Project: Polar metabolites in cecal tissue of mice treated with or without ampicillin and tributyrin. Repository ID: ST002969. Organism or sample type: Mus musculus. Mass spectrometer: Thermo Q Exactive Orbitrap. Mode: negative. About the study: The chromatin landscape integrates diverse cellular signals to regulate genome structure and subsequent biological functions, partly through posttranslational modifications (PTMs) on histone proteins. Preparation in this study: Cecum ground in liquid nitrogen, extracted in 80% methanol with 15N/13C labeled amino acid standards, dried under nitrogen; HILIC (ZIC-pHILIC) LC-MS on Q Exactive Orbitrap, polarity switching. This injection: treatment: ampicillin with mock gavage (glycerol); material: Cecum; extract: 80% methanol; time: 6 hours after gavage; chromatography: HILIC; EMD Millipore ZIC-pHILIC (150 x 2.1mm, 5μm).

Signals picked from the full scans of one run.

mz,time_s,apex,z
269.045,330,1.7e5,1
61.008,330,1.4e5,-
114.936,330,1.4e5,-
261.134,330,1.3e5,-
314.115,330,1.3e5,-
93.010,330,8.2e4,-
697.212,331,2.6e5,1
617.274,331,2.3e5,1
665.284,331,1.8e5,1
601.327,331,5.2e4,-
217.018,332,9.5e4,-
206.082,332,8.5e4,-
351.018,332,5.7e4,-
72.982,334,1.3e5,-
247.072,334,9.2e4,-
132.049,334,7.7e4,-
522.119,334,2.6e5,1
523.287,334,2.1e5,-
544.269,334,7.7e4,-
583.325,334,5.0e4,1
517.229,336,4.4e5,1
585.342,336,5.2e4,-
111.009,338,3.7e5,1
234.064,338,1.5e5,2
236.093,338,9.4e4,1
563.235,338,1.1e5,1
526.307,338,6.5e4,-
134.047,340,3.9e5,-
61.008,340,1.5e5,-
180.016,340,6.5e4,-
507.224,340,1.9e5,1
572.326,340,9.7e4,1
469.136,340,7.0e4,-
172.098,341,1.3e5,-
141.019,341,5.1e4,-
507.151,342,2.0e5,1
520.269,342,1.3e5,-
593.274,342,1.1e5,1
663.268,342,1.0e5,-
643.229,342,5.6e4,-
360.239,343,9.6e4,-
159.103,343,9.3e4,-
162.067,343,5.4e4,-
569.274,344,1.8e5,1
557.310,344,7.2e4,1
615.317,344,5.9e4,-
485.328,344,5.2e4,1
92.026,345,4.3e5,-
91.030,345,4.0e5,-
66.010,345,2.6e5,-
131.037,345,2.1e5,-
69.009,345,1.9e5,-
322.123,345,1.9e5,1
93.009,345,8.8e4,-
67.030,345,7.5e4,-
177.078,345,7.3e4,-
94.041,345,5.9e4,-
146.036,345,5.5e4,-
108.040,345,5.1e4,-
609.366,345,1.6e5,-
96.960,347,2.9e5,-
114.936,347,1.5e5,-
731.020,347,5.8e4,1
72.982,349,2.0e5,-
60.978,349,1.2e5,-
79.957,349,5.0e4,-
593.188,349,1.8e5,1
528.264,349,8.1e4,-
517.284,349,7.9e4,-
610.368,349,5.9e4,-
166.000,351,7.1e4,-
565.251,351,1.3e5,1
580.326,351,9.1e4,-
459.094,351,6.4e4,1
729.023,351,5.6e4,-
72.982,352,2.1e5,-
131.071,352,1.8e5,-
377.197,352,1.7e5,1
299.008,352,1.0e5,-
273.128,352,8.3e4,-
258.036,352,5.9e4,-
519.245,353,3.6e5,1
570.312,353,6.2e4,-
494.253,353,5.6e4,-
627.012,353,5.5e4,-
629.009,353,5.1e4,-
204.981,354,1.7e5,-
111.057,354,6.2e4,-
579.323,355,2.6e5,-
521.130,355,1.1e5,1
503.196,355,6.2e4,1
112.017,356,3.1e5,-
125.991,356,5.8e4,-
116.929,358,4.7e5,-
315.189,358,9.7e4,-
236.005,358,7.4e4,-
125.024,358,6.4e4,-
168.067,358,6.1e4,-
309.643,358,5.7e4,-
637.179,358,9.8e4,1
91.030,360,2.8e5,-
204.034,360,1.4e5,-
61.008,360,1.1e5,-
128.018,360,1.1e5,-
216.070,360,7.7e4,-
151.013,360,6.8e4,-
419.218,360,5.4e4,-
116.025,360,4.9e4,-
793.439,360,4.2e5,1
465.198,360,7.3e4,-
679.306,360,6.7e4,-
729.239,360,6.6e4,1
208.986,362,1.3e5,-
126.002,362,8.5e4,-
220.049,362,5.5e4,-
625.360,362,1.1e5,1
445.115,362,9.9e4,1
578.328,362,7.6e4,-
61.009,363,1.3e5,-
93.009,363,9.7e4,-
84.029,363,8.0e4,-
97.005,363,5.9e4,-
135.031,363,5.2e4,-
540.295,364,6.0e4,1
269.046,365,4.9e5,1
364.997,365,3.1e5,1
142.026,365,8.2e4,-
117.929,365,6.0e4,-
229.039,365,5.4e4,-
581.336,367,4.3e5,1
117.056,369,4.5e5,-
93.009,369,7.7e4,-
192.067,369,6.1e4,-
227.067,371,3.7e5,-
273.073,371,2.2e5,-
220.065,371,1.6e5,1
158.082,371,1.4e5,-
177.078,373,4.9e4,-
60.978,375,1.3e5,-
449.203,375,6.8e4,1
333.029,376,3.3e5,1
72.983,376,1.8e5,-
131.036,376,1.5e5,-
61.008,376,1.4e5,-
85.066,376,9.1e4,-
253.051,376,8.0e4,1
237.091,376,5.2e4,-
111.009,378,4.6e5,-
194.013,378,2.2e5,-
573.342,379,1.1e5,-
134.047,380,4.3e5,-
128.010,380,2.0e5,-
407.280,380,1.7e5,-
129.056,380,1.5e5,-
567.319,381,1.5e5,1
461.110,381,1.3e5,1
348.102,382,4.0e5,-
287.612,382,3.8e5,2
241.119,382,3.5e5,1
116.929,382,3.5e5,-
367.104,382,1.0e5,1
142.051,382,5.6e4,-
572.339,382,3.7e5,-
621.269,382,2.1e5,1
441.196,382,6.4e4,1
107.045,384,4.8e5,-
91.030,384,4.3e5,-
68.014,384,3.6e5,-
121.052,384,3.2e5,-
133.052,384,3.0e5,-
118.041,384,2.5e5,-
130.041,384,2.4e5,-
157.052,384,2.4e5,-
125.036,384,2.2e5,-
122.036,384,2.1e5,-
171.068,384,2.1e5,-
66.010,384,2.0e5,-
188.093,384,2.0e5,-
163.063,384,2.0e5,-
131.036,384,2.0e5,-
159.068,384,1.9e5,-
105.046,384,1.7e5,-
147.067,384,1.7e5,-
186.079,384,1.7e5,-
108.020,384,1.6e5,-
93.010,384,1.5e5,-
69.009,384,1.5e5,-
134.072,384,1.4e5,-
173.083,384,1.2e5,-
146.072,384,1.0e5,-
172.063,384,1.0e5,-
107.038,384,9.5e4,-
198.078,384,9.5e4,-
98.036,384,9.4e4,-
175.062,384,9.3e4,-
144.057,384,9.1e4,-
162.067,384,9.0e4,-
116.025,384,9.0e4,-
177.078,384,8.0e4,-
104.026,384,7.6e4,-
135.068,384,7.1e4,-
94.005,384,6.8e4,-
189.078,384,6.5e4,-
123.020,384,6.3e4,-
162.078,384,6.0e4,-
80.026,384,6.0e4,-
139.051,384,5.8e4,-
187.062,384,5.8e4,-
100.004,384,5.7e4,-
146.036,384,5.7e4,-
339.078,384,5.2e4,-
127.051,384,5.1e4,-
152.046,384,4.9e4,-
570.323,384,3.3e5,1
552.312,386,5.0e5,-
213.041,388,6.7e4,-
228.981,388,4.9e4,-
657.392,388,7.0e4,1
443.099,388,5.8e4,1
481.008,388,5.5e4,1
61.008,390,1.4e5,-
294.993,390,6.0e4,-
465.322,390,2.6e5,1
617.282,390,6.1e4,-
269.046,391,4.2e5,1
101.025,391,2.3e5,-
60.978,391,1.2e5,-
131.036,391,1.1e5,-
546.286,392,1.4e5,1
513.198,392,8.4e4,1
215.050,393,1.8e5,-
114.936,393,1.2e5,-
233.013,393,7.5e4,-
550.296,394,8.2e4,1
737.312,394,5.6e4,1
111.009,395,4.3e5,-
176.039,395,3.5e5,1
60.931,395,5.4e4,-
568.306,396,5.9e4,1
574.216,396,5.5e4,1
116.929,397,2.8e5,-
286.604,397,6.5e4,-
553.302,397,4.1e5,-
591.173,397,7.5e4,1
156.067,399,6.8e4,-
257.078,399,5.3e4,-
547.147,399,5.3e4,1
149.047,401,1.7e5,-
121.041,401,6.8e4,-
197.013,401,6.6e4,-
663.293,401,5.8e4,1
562.318,401,5.4e4,-
592.227,401,5.2e4,1
111.009,403,4.2e5,-
295.609,403,8.4e4,2
533.167,403,1.1e5,1
467.242,403,5.7e4,1
170.021,405,1.8e5,-
60.978,405,1.5e5,-
661.297,405,6.6e4,1
327.095,407,6.1e4,-
61.009,408,1.5e5,-
227.140,408,7.1e4,-
203.002,408,6.7e4,-
759.290,409,1.9e5,1
669.278,409,5.3e4,-
253.051,410,1.9e5,1
401.182,410,5.0e4,-
92.026,412,3.7e5,-
91.030,412,3.2e5,-
66.010,412,2.0e5,-
60.977,412,1.5e5,-
186.114,412,1.5e5,-
131.037,412,1.4e5,-
69.009,412,1.2e5,-
93.010,412,1.0e5,-
59.985,412,7.1e4,-
144.057,412,6.2e4,-
67.030,412,5.4e4,-
104.026,412,4.9e4,-
689.284,413,1.3e5,1
80.965,414,2.9e5,-
121.030,414,1.7e5,-
554.284,415,3.9e5,-
551.286,415,7.5e4,1
702.282,415,5.6e4,1
61.008,416,1.6e5,-
151.007,416,7.1e4,-
233.067,416,5.0e4,-
203.997,418,8.0e4,-
173.046,418,7.7e4,-
647.382,418,7.8e4,-
451.220,418,4.9e4,1
660.344,420,1.6e5,1
555.287,420,1.1e5,-
539.287,420,1.0e5,1
310.116,422,9.7e4,-
86.033,422,7.7e4,-
111.009,424,4.4e5,-
61.008,424,1.6e5,-
243.033,424,8.6e4,-
365.145,424,5.5e4,-
734.444,424,7.0e4,-
213.976,425,2.2e5,-
72.984,425,1.9e5,-
257.078,425,5.7e4,-
524.244,426,6.3e4,1
177.023,427,1.0e5,-
146.028,427,8.9e4,-
769.200,428,2.0e5,1
475.125,430,1.2e5,1
641.356,430,5.2e4,1
145.052,431,3.2e5,-
122.036,431,1.3e5,-
131.036,431,1.2e5,-
93.009,431,7.4e4,-
162.067,431,5.4e4,-
206.033,431,5.0e4,-
161.083,431,4.9e4,-
528.265,431,1.7e5,1
673.221,431,1.6e5,1
529.285,431,1.4e5,-
690.332,431,1.1e5,1
615.355,431,7.4e4,1
713.353,431,5.5e4,1
571.148,431,4.9e4,1
135.044,433,3.2e5,-
136.991,433,1.6e5,-
114.936,433,1.3e5,-
192.034,433,1.2e5,-
170.997,433,9.0e4,-
61.007,433,6.9e4,-
288.072,433,5.5e4,-
334.077,433,5.0e4,-
466.103,433,4.5e5,1
465.106,433,1.1e5,-
688.325,433,6.4e4,1
504.222,433,5.0e4,-
180.034,435,1.9e5,-
159.068,435,1.6e5,-
90.010,435,1.1e5,-
108.020,435,1.1e5,-
81.046,435,1.1e5,-
302.066,435,1.1e5,-
175.062,435,7.5e4,-
366.015,435,7.1e4,-
317.640,435,6.9e4,-
93.009,435,6.5e4,-
128.942,435,6.4e4,-
255.048,435,5.1e4,-
116.035,435,4.9e4,-
540.177,435,2.3e5,-
677.177,435,1.1e5,1
477.178,435,8.6e4,1
526.174,435,7.5e4,1
465.226,435,6.1e4,1
519.268,435,6.0e4,1
450.298,435,5.8e4,1
555.169,435,5.1e4,1
259.076,437,2.5e5,1
61.008,437,1.3e5,-
230.997,437,6.8e4,-
615.200,437,1.4e5,1
636.290,437,8.3e4,1
202.051,438,8.9e4,-
143.035,438,7.6e4,-
231.135,438,5.6e4,-
458.263,439,4.4e5,1
467.168,439,1.5e5,1
487.199,439,8.5e4,1
592.225,439,6.1e4,1
253.051,440,2.6e5,1
348.102,440,2.2e5,1
295.609,440,1.6e5,2
350.006,440,1.1e5,-
93.046,440,9.5e4,-
138.039,440,7.3e4,-
227.997,440,4.9e4,-
112.041,440,4.9e4,-
697.213,441,2.4e5,1
505.172,441,5.5e4,1
511.173,441,5.4e4,1
202.072,442,9.4e4,-
206.997,442,5.1e4,-
101.061,442,5.0e4,-
525.271,443,2.1e5,1
471.243,443,5.1e4,1
121.030,444,1.8e5,-
60.977,444,1.5e5,-
114.936,444,1.3e5,-
163.007,444,6.0e4,-
468.105,444,2.0e5,-
288.620,446,3.2e5,2
91.030,446,2.5e5,-
227.104,446,2.5e5,1
505.100,446,5.1e5,1
578.247,446,4.0e5,1
784.197,446,1.5e5,1
72.985,448,1.7e5,-
61.009,448,1.5e5,-
